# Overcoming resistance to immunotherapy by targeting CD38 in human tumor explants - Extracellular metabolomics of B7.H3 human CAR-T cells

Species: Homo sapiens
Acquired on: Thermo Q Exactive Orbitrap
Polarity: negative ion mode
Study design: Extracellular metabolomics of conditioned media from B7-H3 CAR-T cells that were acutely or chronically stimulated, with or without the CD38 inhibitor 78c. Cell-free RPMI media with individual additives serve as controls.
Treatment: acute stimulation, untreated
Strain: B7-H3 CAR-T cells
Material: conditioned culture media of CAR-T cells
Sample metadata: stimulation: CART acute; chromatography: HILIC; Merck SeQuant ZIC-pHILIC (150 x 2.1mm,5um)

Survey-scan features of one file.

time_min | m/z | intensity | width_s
8.99 | 96.970 | 3.1e7 | 18
8.99 | 130.051 | 2.9e7 | 10
8.99 | 101.024 | 1.1e7 | 7
8.99 | 98.967 | 1.0e7 | 24
9.01 | 89.024 | 6.6e7 | 6
9.01 | 365.053 | 5.0e6 | 10
9.03 | 165.040 | 7.3e8 | 10
9.03 | 88.040 | 1.4e7 | 5
9.03 | 195.051 | 1.4e7 | 11
9.03 | 337.058 | 3.7e6 | 9
9.03 | 269.013 | 3.6e6 | 10
9.05 | 353.089 | 2.1e8 | 11
9.05 | 339.073 | 2.1e8 | 7
9.05 | 352.093 | 5.3e7 | 11
9.05 | 338.077 | 5.2e7 | 7
9.05 | 71.014 | 1.6e7 | 5
9.07 | 533.152 | 7.3e6 | 11
9.07 | 75.009 | 3.5e6 | 19
9.07 | 165.046 | 3.2e6 | 13
9.07 | 307.114 | 3.1e6 | 11
9.08 | 89.024 | 9.3e7 | 5
9.08 | 227.114 | 4.3e6 | 11
9.08 | 311.037 | 3.9e6 | 15
9.08 | 541.137 | 3.4e6 | 16
9.10 | 130.051 | 3.2e7 | 9
9.10 | 114.056 | 3.7e6 | 41
9.12 | 179.056 | 7.7e7 | 11
9.12 | 113.024 | 6.4e7 | 14
9.12 | 71.014 | 2.9e7 | 10
9.12 | 119.035 | 1.8e7 | 14
9.12 | 85.029 | 8.5e6 | 10
9.12 | 87.008 | 7.7e6 | 30
9.12 | 269.087 | 7.5e6 | 13
9.12 | 95.014 | 3.5e6 | 13
9.14 | 101.024 | 4.5e7 | 17
9.14 | 295.042 | 2.2e7 | 14
9.14 | 143.035 | 1.9e7 | 14
9.14 | 359.119 | 1.6e7 | 10
9.14 | 149.045 | 5.2e6 | 13
9.14 | 331.047 | 4.0e6 | 14
9.16 | 161.045 | 6.8e7 | 14
9.16 | 125.024 | 6.7e6 | 19
9.16 | 130.087 | 3.1e6 | 87
9.18 | 131.035 | 1.4e7 | 15
9.20 | 547.167 | 6.2e6 | 11
9.22 | 367.105 | 8.8e7 | 14
9.22 | 555.155 | 4.6e6 | 9
9.24 | 366.109 | 2.1e7 | 13
9.24 | 203.020 | 3.5e6 | 11
9.26 | 325.125 | 4.1e7 | 8
9.26 | 351.074 | 4.7e6 | 10
9.31 | 145.061 | 7.2e8 | 11
9.31 | 127.051 | 5.0e7 | 10
9.31 | 313.112 | 1.5e7 | 10
9.31 | 383.100 | 9.2e6 | 8
9.31 | 167.043 | 7.8e6 | 13
9.31 | 321.063 | 5.2e6 | 11
9.31 | 173.009 | 5.0e6 | 15
9.31 | 146.059 | 4.9e6 | 10
9.33 | 128.035 | 3.8e7 | 16
9.33 | 195.051 | 2.2e7 | 9
9.33 | 379.068 | 1.3e7 | 11
9.35 | 113.035 | 3.5e6 | 3
9.37 | 131.046 | 3.7e7 | 5
9.37 | 124.007 | 2.0e7 | 7
9.37 | 363.073 | 1.4e7 | 8
9.37 | 115.003 | 6.6e6 | 5
9.39 | 362.077 | 3.7e6 | 8
9.41 | 174.017 | 6.9e6 | 7
9.41 | 266.087 | 3.2e6 | 11
9.43 | 89.024 | 2.2e7 | 15
9.43 | 113.035 | 1.8e7 | 10
9.43 | 349.058 | 3.7e6 | 11
9.45 | 131.046 | 9.8e7 | 9
9.45 | 375.037 | 1.0e7 | 10
9.45 | 114.019 | 8.3e6 | 7
9.47 | 175.024 | 4.7e8 | 14
9.47 | 359.042 | 6.3e7 | 9
9.47 | 358.046 | 1.6e7 | 9
9.47 | 317.032 | 9.8e6 | 11
9.47 | 347.042 | 3.7e6 | 9
9.47 | 278.998 | 3.3e6 | 14
9.49 | 115.003 | 1.2e7 | 11
9.50 | 351.056 | 1.2e7 | 10
9.50 | 421.096 | 4.2e6 | 13
9.56 | 94.980 | 2.2e7 | 37
9.56 | 261.072 | 4.9e6 | 13
9.56 | 362.036 | 4.3e6 | 9
9.58 | 186.004 | 1.0e7 | 10
9.62 | 367.051 | 1.4e7 | 21
9.62 | 225.099 | 6.1e6 | 12
9.64 | 89.024 | 1.6e7 | 9
9.70 | 104.035 | 2.3e7 | 5
9.70 | 273.025 | 6.0e6 | 10
9.72 | 243.014 | 4.8e6 | 10
9.74 | 145.014 | 1.5e7 | 20
9.74 | 215.032 | 3.8e6 | 5
9.75 | 104.035 | 3.8e7 | 8
9.75 | 129.019 | 1.9e7 | 16
9.75 | 74.025 | 1.3e7 | 10
9.77 | 87.009 | 6.5e6 | 17
9.83 | 196.072 | 5.7e6 | 10
9.89 | 146.046 | 2.7e8 | 10
9.89 | 128.035 | 3.7e7 | 12
9.89 | 102.056 | 1.4e7 | 10
9.89 | 152.059 | 9.2e6 | 10
9.89 | 315.080 | 7.1e6 | 9
9.89 | 174.040 | 6.1e6 | 12
9.89 | 168.027 | 5.4e6 | 10
9.91 | 131.082 | 5.3e6 | 12
9.91 | 267.011 | 5.1e6 | 10
9.91 | 174.088 | 4.6e6 | 12
10.02 | 287.049 | 5.6e6 | 8
10.02 | 115.003 | 4.3e6 | 12
10.02 | 88.040 | 3.8e6 | 6
10.04 | 132.030 | 1.4e8 | 10
10.06 | 137.040 | 7.0e6 | 12
10.08 | 75.009 | 5.6e6 | 12
10.10 | 113.024 | 3.5e6 | 13
10.12 | 435.078 | 5.8e6 | 15
10.12 | 364.069 | 5.7e6 | 20
10.16 | 337.105 | 9.9e6 | 10
10.20 | 277.056 | 1.0e7 | 18
10.22 | 166.014 | 3.6e6 | 10
10.25 | 164.056 | 6.3e7 | 16
10.25 | 89.024 | 1.2e7 | 8
10.27 | 274.104 | 5.4e6 | 10
10.33 | 117.019 | 3.5e7 | 10
10.35 | 260.023 | 4.6e6 | 14
10.35 | 111.008 | 4.3e6 | 8
10.39 | 99.009 | 3.7e6 | 10
10.41 | 85.029 | 4.3e6 | 16
10.41 | 361.017 | 3.8e6 | 9
10.47 | 409.042 | 4.5e7 | 17
10.47 | 391.032 | 3.4e7 | 18
10.47 | 87.009 | 1.7e7 | 10
10.47 | 408.046 | 1.1e7 | 17
10.49 | 101.024 | 2.2e7 | 43
10.49 | 390.036 | 8.6e6 | 13
10.50 | 401.057 | 1.8e7 | 16
10.50 | 383.046 | 1.7e7 | 17
10.50 | 427.053 | 1.7e7 | 12
10.50 | 455.084 | 1.5e7 | 10
10.50 | 419.067 | 7.1e6 | 14
10.50 | 426.057 | 4.1e6 | 12
10.50 | 454.088 | 3.8e6 | 10
10.52 | 191.019 | 1.0e8 | 21
10.52 | 147.030 | 6.6e7 | 21
10.52 | 129.019 | 5.6e7 | 20
10.52 | 209.030 | 2.4e7 | 17
10.52 | 87.008 | 2.0e7 | 14
10.52 | 111.008 | 9.7e6 | 18
10.52 | 165.040 | 6.1e6 | 23
10.52 | 99.008 | 5.8e6 | 15
10.54 | 94.980 | 2.4e7 | 35
10.54 | 85.029 | 4.4e6 | 10
10.56 | 260.998 | 4.4e6 | 8
10.58 | 101.024 | 2.7e7 | 13
10.60 | 239.016 | 1.2e8 | 10
10.60 | 120.012 | 9.1e6 | 9
10.60 | 163.024 | 4.3e6 | 13
10.62 | 425.037 | 4.8e6 | 6
10.62 | 207.014 | 3.8e6 | 14
10.64 | 407.027 | 8.3e6 | 6
10.64 | 336.993 | 7.8e6 | 7
10.66 | 96.969 | 1.8e8 | 3
10.66 | 307.007 | 4.4e6 | 9
10.68 | 288.996 | 9.8e6 | 8
10.70 | 78.959 | 4.6e7 | 5
10.72 | 96.969 | 3.9e8 | 5
10.72 | 174.947 | 1.2e7 | 15
10.72 | 314.905 | 7.4e6 | 16
10.72 | 216.928 | 7.0e6 | 16
10.73 | 194.946 | 3.1e8 | 10
10.73 | 176.936 | 2.4e8 | 10
10.73 | 292.923 | 5.7e7 | 10
10.73 | 414.845 | 2.0e7 | 13
10.73 | 158.925 | 1.5e7 | 10
10.73 | 512.822 | 1.4e7 | 15
10.73 | 128.035 | 1.4e7 | 7
10.73 | 254.913 | 1.3e7 | 12
10.73 | 334.879 | 1.1e7 | 10
10.73 | 390.900 | 7.0e6 | 10
10.73 | 236.902 | 6.7e6 | 10
10.73 | 398.886 | 3.8e6 | 13
10.75 | 96.969 | 4.0e8 | 8
10.75 | 78.959 | 4.7e7 | 10
10.77 | 412.882 | 5.8e6 | 14
10.77 | 343.102 | 4.9e6 | 10
10.79 | 245.125 | 9.4e6 | 13
10.81 | 128.035 | 1.8e7 | 15
10.81 | 101.024 | 1.3e7 | 28
10.83 | 115.003 | 4.3e6 | 3
10.87 | 78.959 | 1.8e7 | 8
10.89 | 96.969 | 1.5e8 | 8
10.89 | 319.011 | 4.2e6 | 8
10.89 | 275.021 | 4.0e6 | 6
10.91 | 133.014 | 8.1e7 | 9
10.91 | 161.045 | 1.2e7 | 19
10.91 | 115.003 | 1.1e7 | 8
10.91 | 89.024 | 1.1e7 | 25
10.91 | 177.004 | 3.8e6 | 16
10.91 | 113.024 | 3.7e6 | 27
10.91 | 363.068 | 3.1e6 | 14
10.93 | 179.056 | 1.2e8 | 12
10.95 | 105.019 | 1.7e7 | 17
10.95 | 365.053 | 6.3e6 | 8
10.95 | 345.057 | 3.6e6 | 9
11.06 | 433.134 | 6.7e6 | 12
11.10 | 335.157 | 4.8e7 | 14
11.10 | 245.125 | 8.7e6 | 13
11.10 | 173.104 | 6.8e6 | 14
11.12 | 272.040 | 3.6e6 | 12
11.14 | 393.011 | 4.1e6 | 16
11.20 | 135.030 | 2.5e8 | 22
11.20 | 207.014 | 5.6e7 | 17
11.20 | 94.980 | 1.8e7 | 45
11.22 | 423.022 | 2.4e8 | 14
11.22 | 422.026 | 5.8e7 | 14
11.25 | 101.024 | 9.3e6 | 82
11.25 | 89.024 | 8.5e6 | 29
11.33 | 89.024 | 7.9e6 | 7
11.51 | 205.035 | 3.6e6 | 10
11.58 | 455.084 | 4.1e6 | 12
11.58 | 440.132 | 3.3e6 | 13
11.60 | 94.980 | 1.8e7 | 15
11.62 | 136.033 | 3.3e6 | 11
11.64 | 94.980 | 1.6e7 | 7
11.64 | 118.998 | 8.8e6 | 9
11.68 | 89.024 | 6.3e6 | 14
11.76 | 94.980 | 1.6e7 | 7
11.78 | 362.084 | 3.1e6 | 18
11.86 | 165.040 | 8.8e6 | 11
11.86 | 199.969 | 7.3e6 | 9
11.86 | 313.004 | 6.1e6 | 9
11.86 | 209.030 | 5.2e6 | 11
11.86 | 307.151 | 3.2e6 | 26
11.88 | 88.988 | 7.4e6 | 4
11.90 | 94.980 | 1.6e7 | 9
11.90 | 89.024 | 5.4e6 | 15
11.98 | 288.949 | 1.2e7 | 13
12.00 | 88.988 | 9.0e7 | 8
12.00 | 210.972 | 9.0e6 | 12
12.00 | 220.939 | 6.1e6 | 8
12.08 | 96.960 | 9.1e6 | 4
12.09 | 270.938 | 3.5e6 | 15
12.15 | 89.024 | 5.2e6 | 107
12.17 | 174.937 | 4.2e6 | 9
12.19 | 96.960 | 1.4e8 | 11
12.19 | 194.927 | 8.1e7 | 11
12.19 | 216.909 | 1.0e7 | 13
12.19 | 118.942 | 3.4e6 | 12
12.27 | 191.019 | 1.7e8 | 15
12.27 | 173.009 | 1.2e7 | 12
12.27 | 111.008 | 1.2e7 | 8
12.27 | 129.019 | 7.6e6 | 13
12.33 | 111.008 | 1.1e7 | 7
12.33 | 294.993 | 8.1e6 | 13
12.43 | 216.981 | 7.3e6 | 22
12.47 | 94.980 | 1.6e7 | 8
12.51 | 131.082 | 2.0e7 | 16
12.74 | 94.980 | 1.7e7 | 18
13.14 | 116.983 | 1.9e7 | 23
13.41 | 189.004 | 7.3e6 | 12
13.51 | 319.063 | 3.8e6 | 19
13.55 | 145.098 | 7.3e7 | 16
13.55 | 146.101 | 4.8e6 | 16
13.63 | 94.980 | 1.6e7 | 8
13.96 | 369.198 | 5.7e6 | 36
13.99 | 89.024 | 3.6e6 | 7
14.01 | 521.326 | 1.8e7 | 21
14.01 | 94.980 | 1.8e7 | 24
14.01 | 695.441 | 7.9e6 | 20
14.03 | 173.104 | 3.2e8 | 20
14.03 | 131.082 | 6.6e7 | 20
14.03 | 347.216 | 1.5e7 | 17
14.03 | 156.078 | 7.2e6 | 20
14.05 | 174.101 | 4.2e6 | 21
14.05 | 195.086 | 3.7e6 | 39
14.07 | 522.330 | 3.5e6 | 21
14.09 | 101.024 | 3.3e6 | 11
14.15 | 89.024 | 3.2e6 | 10
14.22 | 94.980 | 1.8e7 | 16
14.34 | 89.024 | 3.1e6 | 117
14.36 | 172.958 | 1.1e7 | 37
14.36 | 101.024 | 3.1e6 | 130
14.48 | 94.980 | 1.7e7 | 26
14.77 | 194.906 | 1.9e7 | 51
14.79 | 272.883 | 7.3e6 | 67
14.79 | 195.905 | 3.2e6 | 49
15.04 | 112.937 | 8.1e6 | 12
15.06 | 94.980 | 1.5e7 | 37
15.50 | 254.981 | 3.3e6 | 14
15.56 | 94.980 | 1.3e7 | 6
15.81 | 94.980 | 1.4e7 | 32
16.41 | 94.980 | 1.3e7 | 37
17.42 | 94.980 | 1.3e7 | 43
17.51 | 100.985 | 4.8e7 | 8
17.57 | 94.981 | 9.4e6 | 8
17.61 | 140.978 | 2.3e7 | 11
17.61 | 336.900 | 4.6e6 | 31
17.65 | 295.906 | 5.5e6 | 29
17.65 | 838.059 | 5.3e6 | 21
17.67 | 335.899 | 9.7e6 | 30
17.67 | 229.935 | 7.3e6 | 33
17.67 | 754.085 | 6.9e6 | 22
17.67 | 860.049 | 5.5e6 | 23
17.67 | 825.228 | 3.9e6 | 18
17.67 | 633.795 | 3.7e6 | 21
17.69 | 206.949 | 2.2e7 | 36
17.69 | 897.706 | 1.1e7 | 23
17.69 | 230.935 | 4.3e6 | 32
17.69 | 792.243 | 3.2e6 | 23
17.70 | 348.887 | 5.6e6 | 25
17.70 | 758.756 | 4.5e6 | 24
17.70 | 295.405 | 3.2e6 | 26
17.70 | 878.211 | 3.2e6 | 21
17.72 | 268.924 | 1.3e8 | 30
17.72 | 440.860 | 1.1e8 | 30
17.72 | 166.957 | 3.3e7 | 39
17.72 | 144.975 | 2.0e7 | 30
17.72 | 202.952 | 1.3e7 | 34
17.72 | 80.012 | 1.1e7 | 23
17.72 | 368.383 | 1.0e7 | 26
17.72 | 686.278 | 6.2e6 | 19
17.72 | 402.871 | 5.6e6 | 29
17.72 | 772.247 | 4.2e6 | 22
17.74 | 228.931 | 2.8e8 | 33
17.74 | 506.831 | 6.5e7 | 29
17.74 | 824.727 | 5.5e7 | 23
17.74 | 665.779 | 3.7e7 | 23
17.74 | 652.789 | 7.5e6 | 26
17.74 | 480.852 | 7.3e6 | 26
17.74 | 983.674 | 4.8e6 | 21
17.76 | 100.985 | 7.1e7 | 31
17.76 | 184.967 | 2.8e7 | 38
17.76 | 401.369 | 1.1e7 | 26
17.76 | 908.707 | 9.6e6 | 23
17.76 | 272.921 | 7.7e6 | 33
17.76 | 613.299 | 6.0e6 | 21
17.76 | 633.295 | 5.2e6 | 22
17.76 | 873.381 | 4.8e6 | 18
17.76 | 696.773 | 4.6e6 | 16
17.78 | 400.867 | 2.9e8 | 29
17.78 | 334.895 | 2.4e8 | 30
17.78 | 294.903 | 1.6e8 | 31
17.78 | 347.885 | 1.2e8 | 26
17.78 | 367.881 | 1.1e8 | 26
17.78 | 612.797 | 8.2e7 | 25
17.78 | 718.762 | 4.6e7 | 23
17.78 | 685.776 | 3.4e7 | 22
17.78 | 632.793 | 3.3e7 | 23
17.78 | 738.758 | 2.6e7 | 23
17.78 | 140.978 | 2.2e7 | 6
17.78 | 579.810 | 1.8e7 | 22
17.78 | 802.739 | 7.6e6 | 19
17.78 | 732.093 | 6.9e6 | 18
17.78 | 683.441 | 6.5e6 | 22
17.78 | 441.863 | 5.8e6 | 26
17.78 | 246.942 | 4.8e6 | 31
17.78 | 560.316 | 4.8e6 | 23
17.78 | 269.927 | 3.3e6 | 30
17.80 | 162.960 | 2.9e8 | 36
17.80 | 930.691 | 3.0e7 | 23
17.80 | 559.814 | 2.9e7 | 24
17.80 | 453.849 | 1.2e7 | 25
17.80 | 844.724 | 1.2e7 | 22
17.80 | 877.710 | 1.1e7 | 19
17.80 | 314.899 | 1.1e7 | 25
17.80 | 348.387 | 1.1e7 | 24
17.80 | 526.827 | 8.4e6 | 23
17.80 | 950.689 | 7.6e6 | 22
17.80 | 666.280 | 6.2e6 | 23
17.80 | 484.849 | 5.8e6 | 28
17.80 | 507.834 | 4.3e6 | 25
17.80 | 864.720 | 4.1e6 | 23
17.80 | 707.771 | 3.8e6 | 16
17.80 | 970.684 | 3.5e6 | 23
17.82 | 140.978 | 2.5e7 | 13
17.82 | 94.980 | 1.0e7 | 6
17.82 | 654.788 | 8.2e6 | 18
17.82 | 96.988 | 7.7e6 | 36
17.82 | 719.264 | 5.9e6 | 21
17.82 | 895.370 | 4.6e6 | 16
17.82 | 760.755 | 3.3e6 | 17
17.82 | 164.964 | 3.3e6 | 36
17.82 | 442.864 | 3.1e6 | 26
17.84 | 546.823 | 4.3e7 | 28
17.84 | 312.913 | 3.2e7 | 32
17.84 | 771.745 | 2.4e7 | 23
17.84 | 791.741 | 1.8e7 | 23
17.84 | 825.730 | 6.2e6 | 23
17.84 | 739.259 | 6.0e6 | 21
17.84 | 789.406 | 6.0e6 | 21
17.84 | 767.415 | 5.6e6 | 19
17.86 | 80.012 | 1.1e7 | 7
17.90 | 188.939 | 7.4e7 | 36
17.90 | 122.967 | 7.2e7 | 38
17.90 | 145.983 | 5.0e6 | 36
17.91 | 163.963 | 3.7e6 | 34
